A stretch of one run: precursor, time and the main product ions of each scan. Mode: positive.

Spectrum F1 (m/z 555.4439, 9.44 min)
strong (>30%): 142.940 451.373 467.365 509.411 511.274 512.278
medium (5-30%): 142.991 218.014 430.926 462.186 480.757 485.397 510.445 552.484

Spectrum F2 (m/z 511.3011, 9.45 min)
strong (>30%): 142.940 509.421
medium (5-30%): 128.989 147.118 224.953 265.965 270.977 290.285 294.887 309.992 508.332 508.572 509.342 509.383

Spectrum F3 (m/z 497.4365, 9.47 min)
strong (>30%): 494.567 495.570
medium (5-30%): 226.949 270.314 271.310 315.223 317.229 318.265 354.996 427.722 428.941 435.943 448.126 495.397

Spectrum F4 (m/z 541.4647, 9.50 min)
strong (>30%): 135.005 156.951 200.953 269.989 270.979 315.004 451.227 471.326 538.365 538.814 538.860 539.280 539.393 539.428

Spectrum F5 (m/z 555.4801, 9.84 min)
strong (>30%): 145.133 255.271 260.246 266.013 310.046 330.396 452.940 455.405 524.965 545.820 546.424 551.941 552.344 552.988

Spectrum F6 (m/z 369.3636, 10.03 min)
strong (>30%): 121.099 123.138 135.121 147.117 161.140 184.895 191.177 217.199 233.233 261.264 268.261 283.256 355.053 367.223

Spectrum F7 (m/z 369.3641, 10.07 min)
strong (>30%): 105.071 147.117 148.122 177.167 215.181 217.199 245.230 256.066 260.248 269.756 287.276 295.961 299.269 355.094

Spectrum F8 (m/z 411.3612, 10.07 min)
strong (>30%): 206.987 219.177 238.253 261.245 266.933 285.282 356.234 370.102 373.283 376.341 389.106 396.418 409.214 409.246

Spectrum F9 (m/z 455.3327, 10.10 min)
strong (>30%): 171.017 200.240 226.957 296.327 313.200 384.187 419.278 451.371 452.520 453.209 453.532
medium (5-30%): 211.833 373.144 413.281

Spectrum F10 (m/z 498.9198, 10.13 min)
strong (>30%): 226.951
medium (5-30%): 90.979 105.960 226.987 294.924 317.938 362.919 430.913 466.861 495.404 495.563 496.578 497.324 497.397

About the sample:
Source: Homo sapiens
Acquired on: maXis
Material: skin swab
Method: electrospray ionization (positive), C18 reverse phase, maXis Impact
Clinical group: healthy
Extract: ethanol-water (1:1)
Dataset: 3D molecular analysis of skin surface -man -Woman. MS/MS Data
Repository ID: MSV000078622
